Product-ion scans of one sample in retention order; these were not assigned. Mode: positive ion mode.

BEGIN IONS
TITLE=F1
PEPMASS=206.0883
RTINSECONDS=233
118.069 4
128.054 32
129.054 3
132.049 10
146.064 100
147.067 6
END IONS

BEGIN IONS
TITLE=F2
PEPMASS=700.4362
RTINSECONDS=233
169.138 60
185.097 29
197.132 58
233.155 33
272.163 23
284.164 30
298.179 36
429.272 100
468.279 23
516.307 33
END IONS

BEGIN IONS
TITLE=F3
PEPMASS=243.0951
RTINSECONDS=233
103.060 7
130.070 13
145.081 23
170.075 33
172.091 100
173.094 12
198.070 100
199.072 10
200.085 14
216.080 66
END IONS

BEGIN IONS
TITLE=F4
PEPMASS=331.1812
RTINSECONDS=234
157.105 8
171.121 6
241.199 11
251.182 12
259.155 100
259.210 7
260.160 13
269.193 19
273.171 7
287.203 16
END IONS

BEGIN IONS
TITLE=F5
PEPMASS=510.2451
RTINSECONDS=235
157.994 20
188.040 25
215.130 28
260.061 49
273.169 42
318.101 18
331.212 39
357.228 100
376.141 28
434.183 27
END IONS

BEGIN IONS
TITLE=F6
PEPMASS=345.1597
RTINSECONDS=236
105.076 8
147.123 10
157.101 5
159.121 7
215.130 6
273.134 100
274.140 10
281.092 5
287.151 13
309.089 6
END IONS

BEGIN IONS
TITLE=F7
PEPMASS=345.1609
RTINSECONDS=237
133.107 6
147.121 6
157.105 5
215.131 7
273.134 100
274.136 10
287.150 17
299.106 5
309.092 8
327.097 5
END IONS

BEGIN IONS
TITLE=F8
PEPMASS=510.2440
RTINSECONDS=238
110.077 10
184.077 15
188.040 11
260.063 15
273.170 21
331.211 18
357.228 45
358.232 10
376.144 11
510.238 100
END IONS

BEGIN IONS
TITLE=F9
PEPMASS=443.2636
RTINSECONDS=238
107.054 16
130.127 24
149.064 4
206.121 100
207.125 14
277.195 8
278.178 26
279.181 3
295.205 37
296.208 6
END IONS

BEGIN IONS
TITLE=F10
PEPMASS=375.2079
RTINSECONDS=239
120.086 5
245.139 2
303.181 100
304.185 16
END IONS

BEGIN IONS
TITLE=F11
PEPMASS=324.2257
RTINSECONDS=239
86.102 33
105.075 48
119.091 27
131.090 52
133.106 100
147.121 42
149.101 38
151.116 21
175.116 26
193.127 24
END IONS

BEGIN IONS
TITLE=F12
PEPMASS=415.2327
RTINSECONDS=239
107.054 22
137.065 69
159.096 17
220.137 100
221.141 20
237.163 57
250.148 80
251.151 16
267.173 39
413.253 18
END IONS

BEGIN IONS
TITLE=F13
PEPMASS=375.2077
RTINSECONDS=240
120.086 7
129.106 3
263.143 2
303.181 100
304.184 15
317.197 3
END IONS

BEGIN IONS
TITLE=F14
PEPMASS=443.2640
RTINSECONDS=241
137.064 58
179.075 12
206.122 32
235.003 13
250.148 100
251.152 12
267.173 77
268.178 8
281.009 22
295.206 11
END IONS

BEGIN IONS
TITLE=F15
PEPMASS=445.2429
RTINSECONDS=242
72.087 5
137.064 65
138.068 5
179.075 12
249.164 2
250.147 100
251.150 17
267.173 73
268.177 13
END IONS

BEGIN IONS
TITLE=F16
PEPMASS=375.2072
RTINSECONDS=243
119.089 6
120.085 13
121.107 9
129.077 5
137.063 7
215.107 5
303.180 100
304.185 13
373.244 5
375.202 63
END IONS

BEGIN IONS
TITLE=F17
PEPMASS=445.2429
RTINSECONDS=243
72.087 7
137.064 73
138.068 7
179.075 14
250.147 100
251.151 17
267.174 66
268.177 11
END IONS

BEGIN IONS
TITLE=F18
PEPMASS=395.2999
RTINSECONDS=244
121.105 28
147.085 31
201.096 31
215.112 23
243.176 28
271.171 36
342.246 59
359.272 100
360.270 30
377.281 76
END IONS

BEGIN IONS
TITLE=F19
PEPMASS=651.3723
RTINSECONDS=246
264.126 66
282.137 48
311.179 53
339.173 41
341.189 60
359.200 100
369.183 50
377.209 37
387.194 76
482.267 38
END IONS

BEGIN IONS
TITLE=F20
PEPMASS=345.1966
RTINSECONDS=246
273.171 100
274.174 10
345.192 83
END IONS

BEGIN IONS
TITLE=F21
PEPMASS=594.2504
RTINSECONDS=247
126.026 18
208.068 22
281.008 19
335.239 74
336.243 20
353.250 20
460.254 64
461.256 20
478.264 100
479.267 30
END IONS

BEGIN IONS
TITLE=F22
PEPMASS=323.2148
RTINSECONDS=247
103.080 23
105.076 14
131.075 100
133.109 10
136.080 12
149.084 17
164.075 22
166.092 17
182.125 17
235.004 12
END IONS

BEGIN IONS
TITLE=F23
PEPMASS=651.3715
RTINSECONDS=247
264.127 61
282.137 58
311.179 44
339.174 37
341.189 62
359.199 100
369.183 47
377.210 44
387.194 69
482.267 34
END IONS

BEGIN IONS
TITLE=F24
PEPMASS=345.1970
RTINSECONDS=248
273.170 100
274.174 12
END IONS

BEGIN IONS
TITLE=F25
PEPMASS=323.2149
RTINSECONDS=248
103.080 31
107.091 10
131.075 100
148.080 23
149.084 23
150.087 18
164.076 9
166.093 11
195.086 14
196.089 11
END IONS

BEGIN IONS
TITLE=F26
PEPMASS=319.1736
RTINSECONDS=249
106.070 7
124.081 6
134.065 24
135.072 10
148.080 100
149.086 12
166.091 68
176.075 18
194.085 72
259.148 6
END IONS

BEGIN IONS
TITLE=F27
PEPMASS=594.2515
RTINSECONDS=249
126.027 26
208.068 29
281.009 31
335.240 57
337.255 37
460.254 53
462.269 100
463.271 23
478.264 78
479.267 23
END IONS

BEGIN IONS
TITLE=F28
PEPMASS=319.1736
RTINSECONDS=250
106.070 7
124.081 7
134.065 20
135.072 9
148.080 100
149.085 13
166.091 59
176.075 14
194.086 64
195.088 6
END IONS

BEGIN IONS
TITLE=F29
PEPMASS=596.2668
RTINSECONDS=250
126.027 15
208.068 12
227.147 12
319.245 14
337.256 45
338.259 13
462.269 100
463.273 31
464.270 8
480.280 9
END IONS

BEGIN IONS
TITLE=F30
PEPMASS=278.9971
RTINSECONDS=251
176.008 5
177.016 19
181.977 50
189.016 100
190.018 9
193.977 15
232.987 52
233.989 6
235.003 49
260.982 18
END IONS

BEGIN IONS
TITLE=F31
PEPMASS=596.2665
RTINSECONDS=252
126.027 14
208.068 12
227.147 12
319.245 15
337.256 47
338.259 13
462.269 100
463.273 31
464.270 8
480.279 8
END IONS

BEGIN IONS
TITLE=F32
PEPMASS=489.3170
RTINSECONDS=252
86.102 26
116.075 24
120.086 45
138.097 8
229.159 27
233.169 100
234.172 23
261.163 54
345.149 12
349.145 9
END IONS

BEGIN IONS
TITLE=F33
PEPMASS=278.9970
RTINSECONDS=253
176.008 5
177.016 20
181.977 49
189.016 100
190.019 10
193.977 13
232.987 47
233.990 5
235.002 50
260.982 16
END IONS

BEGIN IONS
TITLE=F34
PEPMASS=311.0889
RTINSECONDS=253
92.054 19
108.049 37
154.065 10
155.073 7
156.016 43
156.081 100
173.062 7
218.027 10
245.106 12
311.085 20
END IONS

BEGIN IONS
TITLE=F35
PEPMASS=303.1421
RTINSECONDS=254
146.064 51
148.080 26
180.106 41
212.109 18
215.084 17
229.137 56
243.115 19
255.118 25
257.131 100
285.127 19
END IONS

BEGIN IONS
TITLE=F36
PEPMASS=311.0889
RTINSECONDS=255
92.055 21
108.049 37
154.065 11
156.016 37
156.081 100
207.026 13
223.988 11
245.107 11
249.990 28
265.013 20
END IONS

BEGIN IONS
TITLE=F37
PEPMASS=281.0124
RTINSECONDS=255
177.016 38
181.977 33
189.016 64
193.977 21
232.987 35
235.003 100
236.007 16
237.000 7
260.982 10
278.992 58
END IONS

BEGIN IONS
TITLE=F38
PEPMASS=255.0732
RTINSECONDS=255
91.059 8
137.028 44
145.032 9
153.075 19
171.085 14
181.069 26
199.078 100
200.084 12
227.073 50
237.058 14
END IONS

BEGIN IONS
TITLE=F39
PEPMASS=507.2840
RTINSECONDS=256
85.034 16
126.027 46
144.107 19
175.152 16
203.147 25
221.157 50
381.277 19
382.262 100
383.265 23
435.259 17
END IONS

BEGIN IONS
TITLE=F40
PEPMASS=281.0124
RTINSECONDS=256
177.016 46
181.976 25
189.015 50
193.976 22
232.988 22
235.003 100
236.007 10
237.001 7
260.982 7
278.992 47
END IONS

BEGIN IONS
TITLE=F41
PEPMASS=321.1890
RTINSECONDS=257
108.086 58
126.096 31
136.080 75
148.080 59
150.096 100
151.080 52
166.092 29
168.106 64
178.090 32
194.084 32
END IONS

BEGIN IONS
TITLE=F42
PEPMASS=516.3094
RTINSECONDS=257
126.027 100
159.121 27
161.137 25
208.068 23
319.245 25
337.255 72
355.266 31
462.269 73
463.274 22
480.281 26
END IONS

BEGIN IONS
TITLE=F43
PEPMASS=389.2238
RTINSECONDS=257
121.106 3
123.086 2
317.197 100
318.201 15
344.118 2
END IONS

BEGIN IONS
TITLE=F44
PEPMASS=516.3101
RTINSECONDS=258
126.027 100
159.121 26
161.136 22
208.067 21
319.244 28
337.255 65
355.267 25
462.269 66
463.273 21
480.278 22
END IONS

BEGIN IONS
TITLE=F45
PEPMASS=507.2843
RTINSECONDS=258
85.034 15
126.027 43
175.152 16
185.137 19
203.146 16
221.157 46
381.277 19
382.260 100
383.265 31
435.256 29
END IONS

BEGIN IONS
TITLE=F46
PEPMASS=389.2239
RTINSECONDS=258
107.091 4
109.107 3
202.036 3
214.038 4
260.043 5
317.197 100
318.200 13
331.211 9
353.250 4
371.260 3
END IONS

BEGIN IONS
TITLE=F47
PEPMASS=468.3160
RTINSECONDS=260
86.102 11
110.076 50
156.081 94
159.120 10
180.106 29
297.160 10
342.163 11
422.303 21
466.285 18
468.311 100
END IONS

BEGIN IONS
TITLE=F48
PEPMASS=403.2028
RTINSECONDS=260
107.090 2
121.107 3
133.108 2
273.137 3
273.169 12
274.175 3
331.176 100
332.179 14
333.184 2
345.190 10
END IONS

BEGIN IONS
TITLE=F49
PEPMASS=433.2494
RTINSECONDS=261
159.095 4
247.090 3
351.188 2
361.222 100
362.226 20
363.226 3
END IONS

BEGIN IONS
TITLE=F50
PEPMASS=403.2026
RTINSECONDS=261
107.092 2
120.087 2
159.122 3
175.150 3
273.132 3
273.171 10
331.175 100
332.179 21
345.190 7
346.192 3
END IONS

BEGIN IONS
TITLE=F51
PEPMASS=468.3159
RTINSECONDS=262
109.106 4
110.076 46
156.081 81
157.083 9
157.137 4
180.107 10
422.302 13
423.307 9
424.320 4
468.309 100
END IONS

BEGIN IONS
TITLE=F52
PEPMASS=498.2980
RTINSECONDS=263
125.004 6
126.027 13
184.077 100
185.081 6
208.068 9
227.147 6
319.245 7
337.255 15
462.270 21
463.274 6
END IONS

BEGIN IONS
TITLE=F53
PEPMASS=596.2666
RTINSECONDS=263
126.027 14
208.068 12
227.146 14
319.246 15
337.256 47
338.259 13
462.269 100
463.272 31
464.271 9
480.280 8
END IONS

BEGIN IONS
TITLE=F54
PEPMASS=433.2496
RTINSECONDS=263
119.089 2
229.078 3
247.088 5
271.121 3
351.187 7
361.222 92
362.227 17
369.200 4
375.240 4
433.243 100
END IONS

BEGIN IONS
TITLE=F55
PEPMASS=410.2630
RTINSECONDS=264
85.034 76
123.049 87
144.106 18
149.063 21
163.079 20
221.154 25
249.151 92
250.155 19
351.183 18
410.257 100
END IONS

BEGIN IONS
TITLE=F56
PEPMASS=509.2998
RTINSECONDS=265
85.034 24
126.027 48
144.105 13
177.169 12
259.193 32
297.209 17
330.176 19
383.292 14
384.278 100
385.280 28
END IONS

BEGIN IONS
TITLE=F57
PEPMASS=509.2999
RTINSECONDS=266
85.034 31
126.026 45
144.106 18
195.177 12
259.194 27
297.210 18
330.178 17
383.291 13
384.278 100
385.281 23
END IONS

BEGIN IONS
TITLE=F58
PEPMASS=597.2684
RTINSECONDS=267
337.255 15
343.168 35
344.174 100
345.178 84
346.181 15
462.269 34
469.255 34
470.261 22
594.338 64
595.340 18
END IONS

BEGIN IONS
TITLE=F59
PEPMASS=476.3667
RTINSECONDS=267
85.033 3
126.026 3
133.106 3
162.120 3
247.087 3
351.187 7
369.199 4
405.248 100
406.252 14
419.266 3
END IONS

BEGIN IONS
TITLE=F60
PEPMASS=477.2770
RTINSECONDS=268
120.087 3
133.108 3
301.157 3
333.174 3
337.256 4
351.186 11
405.249 100
406.253 20
407.254 3
462.270 3
END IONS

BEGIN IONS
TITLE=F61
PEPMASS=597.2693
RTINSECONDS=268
337.255 24
343.168 36
344.174 100
345.179 99
346.181 21
462.270 51
469.255 29
470.265 50
594.338 62
595.347 41
END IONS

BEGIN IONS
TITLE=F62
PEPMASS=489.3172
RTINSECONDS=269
86.102 38
116.076 27
120.086 59
121.088 5
229.158 19
233.168 100
234.172 15
261.163 43
262.166 9
419.227 6
END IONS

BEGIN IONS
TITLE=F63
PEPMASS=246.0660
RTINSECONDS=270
167.080 5
182.065 14
184.079 4
194.065 7
204.051 5
212.074 8
213.083 4
228.052 100
229.056 11
230.053 5
END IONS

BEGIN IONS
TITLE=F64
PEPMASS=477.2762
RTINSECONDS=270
126.026 12
156.080 11
159.120 9
199.153 12
301.158 21
329.154 29
351.189 13
405.247 70
462.266 13
477.269 100
END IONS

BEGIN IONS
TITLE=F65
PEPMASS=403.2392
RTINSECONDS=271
331.212 100
332.215 17
END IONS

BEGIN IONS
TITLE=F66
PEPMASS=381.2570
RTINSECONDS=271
85.071 8
103.080 23
107.090 6
117.097 6
121.106 6
131.075 100
145.106 6
161.098 6
213.132 11
231.141 16
END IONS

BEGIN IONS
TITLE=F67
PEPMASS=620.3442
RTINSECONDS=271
206.121 100
277.195 77
373.178 48
454.272 79
455.268 28
464.222 24
466.235 91
467.242 46
472.282 67
591.320 29
END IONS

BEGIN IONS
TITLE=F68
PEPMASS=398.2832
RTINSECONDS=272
103.080 22
131.075 95
133.106 6
145.107 6
147.122 4
175.079 4
235.004 5
331.212 100
361.288 5
396.244 8
END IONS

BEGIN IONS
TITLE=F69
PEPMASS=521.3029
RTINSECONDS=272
110.075 2
126.025 2
133.104 2
329.060 3
396.277 5
449.274 43
450.283 8
451.285 2
519.286 5
521.295 100
END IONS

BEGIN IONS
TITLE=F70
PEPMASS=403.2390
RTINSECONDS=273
331.212 100
332.215 16
333.218 2
END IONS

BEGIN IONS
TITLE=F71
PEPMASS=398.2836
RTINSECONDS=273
59.056 4
103.081 14
117.096 5
131.075 83
132.078 7
135.121 4
175.080 4
235.003 5
273.170 4
331.212 100
END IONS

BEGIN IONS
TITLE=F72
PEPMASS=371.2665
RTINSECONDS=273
95.092 43
119.089 41
121.105 43
133.106 39
145.106 56
147.120 44
159.122 53
185.136 47
353.251 100
355.266 57
END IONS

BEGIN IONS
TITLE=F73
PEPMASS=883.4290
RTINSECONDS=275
315.137 12
323.094 65
324.098 14
422.162 12
439.188 49
440.191 13
493.199 11
589.256 20
617.251 100
618.253 42
END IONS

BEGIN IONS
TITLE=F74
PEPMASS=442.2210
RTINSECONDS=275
137.064 100
177.058 15
201.058 15
250.147 41
256.062 10
267.173 19
323.094 57
324.098 10
422.162 11
439.188 12
END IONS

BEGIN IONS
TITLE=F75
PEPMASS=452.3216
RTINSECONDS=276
110.076 100
137.065 65
145.105 27
156.081 88
253.199 37
395.298 30
397.314 30
406.309 67
407.313 25
450.293 26
END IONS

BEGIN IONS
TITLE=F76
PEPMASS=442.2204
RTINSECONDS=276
131.073 17
137.064 100
177.060 13
250.148 43
267.176 23
291.066 12
323.095 37
353.248 15
375.238 23
439.187 16
END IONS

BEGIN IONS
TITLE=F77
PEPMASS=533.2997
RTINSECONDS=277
126.026 41
147.118 28
229.163 29
247.175 35
337.256 32
408.278 100
409.284 31
483.359 67
501.371 44
519.382 33
END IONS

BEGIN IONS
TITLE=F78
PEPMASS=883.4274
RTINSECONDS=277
315.137 18
323.094 54
422.164 19
439.188 58
440.191 18
493.199 15
589.257 19
617.251 100
618.255 46
883.419 12
END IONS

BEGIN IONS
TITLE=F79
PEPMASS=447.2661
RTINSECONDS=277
110.076 3
124.081 5
140.111 4
156.083 3
159.121 3
253.195 7
375.238 100
376.241 21
377.246 3
445.263 4
END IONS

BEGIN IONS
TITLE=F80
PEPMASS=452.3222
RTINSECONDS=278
110.076 90
156.081 100
159.122 26
213.169 32
253.199 55
397.313 50
406.309 74
415.325 24
449.263 28
450.298 31
END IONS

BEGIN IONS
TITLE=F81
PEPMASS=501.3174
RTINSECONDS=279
98.102 34
116.075 16
132.086 13
134.100 16
217.174 51
229.160 10
245.169 100
246.171 19
273.163 45
274.166 9
END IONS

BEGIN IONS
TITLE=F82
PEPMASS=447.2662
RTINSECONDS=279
110.078 4
124.079 4
136.065 3
156.081 3
159.121 4
253.197 6
271.209 3
375.238 100
376.241 24
445.259 3
END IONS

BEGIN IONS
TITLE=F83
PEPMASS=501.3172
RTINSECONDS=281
98.102 31
116.075 23
134.102 19
217.174 55
229.158 15
245.168 100
246.172 26
273.164 41
274.167 14
337.255 14
END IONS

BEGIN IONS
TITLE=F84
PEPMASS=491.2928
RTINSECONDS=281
147.120 2
159.123 2
209.136 4
351.184 3
369.199 2
419.263 72
420.268 18
421.274 3
489.314 2
491.285 100
END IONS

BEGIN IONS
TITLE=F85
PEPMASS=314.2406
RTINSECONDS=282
85.034 100
91.062 10
93.073 10
105.074 6
107.090 8
109.107 23
144.107 12
145.109 7
153.132 22
255.163 23
END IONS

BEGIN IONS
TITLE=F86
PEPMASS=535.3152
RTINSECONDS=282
85.034 14
121.106 10
126.027 41
137.100 10
144.106 16
231.178 11
249.188 37
409.308 17
410.293 100
411.296 32
END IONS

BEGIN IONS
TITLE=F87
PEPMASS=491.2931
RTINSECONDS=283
137.063 3
147.123 3
351.186 4
367.132 13
368.140 7
369.192 4
419.264 100
420.267 26
421.271 4
489.333 3
END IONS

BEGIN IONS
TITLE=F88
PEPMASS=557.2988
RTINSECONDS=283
148.009 100
192.106 77
288.196 24
305.189 33
373.201 31
396.182 20
432.277 33
498.213 39
554.245 81
555.252 34
END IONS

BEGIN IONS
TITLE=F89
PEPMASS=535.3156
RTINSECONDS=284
85.034 15
121.106 10
126.026 49
144.106 16
249.188 51
250.191 9
409.307 21
410.293 100
411.295 28
463.288 21
END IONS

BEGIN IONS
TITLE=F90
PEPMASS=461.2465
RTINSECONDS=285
130.054 11
133.106 9
144.106 7
147.122 7
148.064 7
159.123 11
161.136 7
331.209 17
389.217 100
390.219 20
END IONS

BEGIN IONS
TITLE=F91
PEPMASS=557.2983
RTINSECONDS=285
137.064 22
148.008 54
192.105 100
305.190 46
373.203 19
396.187 20
498.216 24
554.246 64
555.250 54
557.291 63
END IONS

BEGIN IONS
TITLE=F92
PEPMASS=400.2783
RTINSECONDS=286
85.034 100
119.090 33
133.107 33
137.101 31
144.106 37
175.152 44
185.136 39
203.147 52
221.157 81
331.214 22
END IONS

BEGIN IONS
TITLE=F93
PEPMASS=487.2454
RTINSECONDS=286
145.106 4
159.121 5
259.172 4
331.170 4
335.239 8
353.250 36
354.253 13
359.163 8
371.260 100
372.264 28
END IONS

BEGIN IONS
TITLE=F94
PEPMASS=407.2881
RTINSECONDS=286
145.106 39
147.122 35
161.136 29
185.136 29
199.151 38
213.167 82
227.146 28
325.257 49
353.250 100
371.260 73
END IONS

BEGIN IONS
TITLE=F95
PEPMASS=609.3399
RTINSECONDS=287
124.080 7
180.106 100
181.109 11
182.085 4
301.159 5
303.173 45
304.179 10
482.228 5
484.247 5
607.275 5
END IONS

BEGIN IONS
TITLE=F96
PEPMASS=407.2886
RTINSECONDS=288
107.089 26
133.106 27
145.106 36
197.135 25
199.153 32
213.167 42
325.253 31
351.233 25
353.249 100
371.260 46
END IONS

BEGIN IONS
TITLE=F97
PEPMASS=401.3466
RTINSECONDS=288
72.087 22
107.092 17
267.235 20
331.210 19
348.290 50
365.319 32
366.303 100
367.307 42
383.328 90
384.318 31
END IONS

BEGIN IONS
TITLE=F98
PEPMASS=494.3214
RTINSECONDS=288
245.157 40
258.188 29
287.166 50
304.195 23
312.198 100
313.188 36
330.209 66
331.214 24
376.211 41
491.283 26
END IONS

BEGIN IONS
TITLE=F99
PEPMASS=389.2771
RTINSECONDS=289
107.091 32
133.106 21
135.122 22
145.106 25
147.121 25
159.121 35
199.152 23
335.240 23
353.250 100
371.260 77
END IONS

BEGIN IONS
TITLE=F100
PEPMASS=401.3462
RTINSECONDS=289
228.162 29
242.179 29
267.234 20
348.294 43
365.319 33
366.302 91
367.308 23
383.330 81
384.322 25
401.341 100
END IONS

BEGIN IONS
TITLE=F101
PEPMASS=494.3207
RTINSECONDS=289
134.064 23
161.063 17
245.158 25
258.189 23
287.166 34
312.199 100
313.188 36
330.209 57
331.083 26
376.214 23
END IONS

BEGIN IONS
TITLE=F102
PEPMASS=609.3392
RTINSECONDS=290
124.080 7
180.106 100
181.109 11
182.084 9
287.142 6
303.173 41
304.176 8
317.152 5
484.246 14
485.247 5
END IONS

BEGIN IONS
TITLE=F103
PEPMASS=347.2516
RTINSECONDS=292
81.076 16
95.091 18
107.089 18
109.106 23
121.106 28
133.105 17
159.122 19
173.138 15
275.204 35
293.214 100
END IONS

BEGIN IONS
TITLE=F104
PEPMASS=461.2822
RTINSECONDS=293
389.254 100
390.257 23
391.258 3
END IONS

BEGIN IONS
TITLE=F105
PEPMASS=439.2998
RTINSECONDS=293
85.034 39
103.081 22
123.049 64
131.075 100
144.104 9
163.079 12
249.189 15
277.184 56
278.184 10
379.210 14
END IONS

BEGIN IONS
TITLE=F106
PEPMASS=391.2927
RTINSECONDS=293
107.090 34
133.106 28
147.121 40
159.122 49
161.137 31
197.137 40
353.250 45
355.266 100
356.269 27
371.261 33
END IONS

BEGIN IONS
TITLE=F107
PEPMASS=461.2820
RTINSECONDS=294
389.253 100
390.257 23
391.260 3
END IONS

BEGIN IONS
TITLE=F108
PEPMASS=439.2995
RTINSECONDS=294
59.057 4
85.034 8
103.080 25
123.048 9
131.075 100
132.078 4
137.064 14
277.183 12
308.072 6
382.324 5
END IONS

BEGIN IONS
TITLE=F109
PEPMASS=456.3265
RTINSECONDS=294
103.080 8
131.075 43
132.078 4
175.139 2
389.253 100
454.328 3
END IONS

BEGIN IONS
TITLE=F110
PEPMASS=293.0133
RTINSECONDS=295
181.977 33
189.016 61
190.020 8
193.977 5
232.987 40
233.991 5
260.982 16
278.992 100
279.996 11
280.991 7
END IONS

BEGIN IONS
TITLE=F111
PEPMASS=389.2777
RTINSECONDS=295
145.105 31
147.121 26
157.105 28
159.121 40
199.153 26
335.239 33
353.250 100
354.253 23
355.265 35
371.260 44
END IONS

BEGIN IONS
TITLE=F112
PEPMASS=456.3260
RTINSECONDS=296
103.081 8
131.075 36
132.078 3
351.186 2
389.253 100
END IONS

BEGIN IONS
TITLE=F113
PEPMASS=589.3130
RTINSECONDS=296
299.142 11
348.210 22
392.199 13
406.215 17
421.239 20
464.221 100
465.227 90
466.234 60
467.238 13
589.304 33
END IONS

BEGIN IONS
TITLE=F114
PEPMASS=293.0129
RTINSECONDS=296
181.977 33
189.015 56
190.017 7
214.113 5
232.987 46
233.991 8
260.980 18
278.993 100
279.996 14
280.988 7
END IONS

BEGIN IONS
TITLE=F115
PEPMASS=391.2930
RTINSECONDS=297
119.090 32
133.106 48
147.121 68
159.121 35
161.137 51
207.142 32
247.173 37
261.188 34
355.266 100
373.276 38
END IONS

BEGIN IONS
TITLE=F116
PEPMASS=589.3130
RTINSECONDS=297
299.142 18
343.169 16
348.210 19
392.200 14
406.216 19
421.238 21
464.220 100
465.227 89
466.235 89
467.237 21
END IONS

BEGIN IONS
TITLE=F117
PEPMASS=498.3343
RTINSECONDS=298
108.053 41
131.076 18
319.244 26
337.255 63
338.259 21
380.298 100
381.299 24
398.309 23
444.296 48
445.300 18
END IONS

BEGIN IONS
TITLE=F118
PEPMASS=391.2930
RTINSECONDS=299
107.091 42
119.091 48
133.106 64
145.106 39
147.122 81
159.121 42
161.137 64
247.172 38
261.189 39
355.266 100
END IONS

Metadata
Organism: Mus musculus
MS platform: impact
This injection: health: healthy; time: day 14 post-infection; infection phase: post; extract: 50% methanol; treatment: uninfected control; material: feces; latitude and longitude as deposited: 32.84 N, 117.26 W; method: LC-MS C18 positive ESI, maXis Impact
Accession: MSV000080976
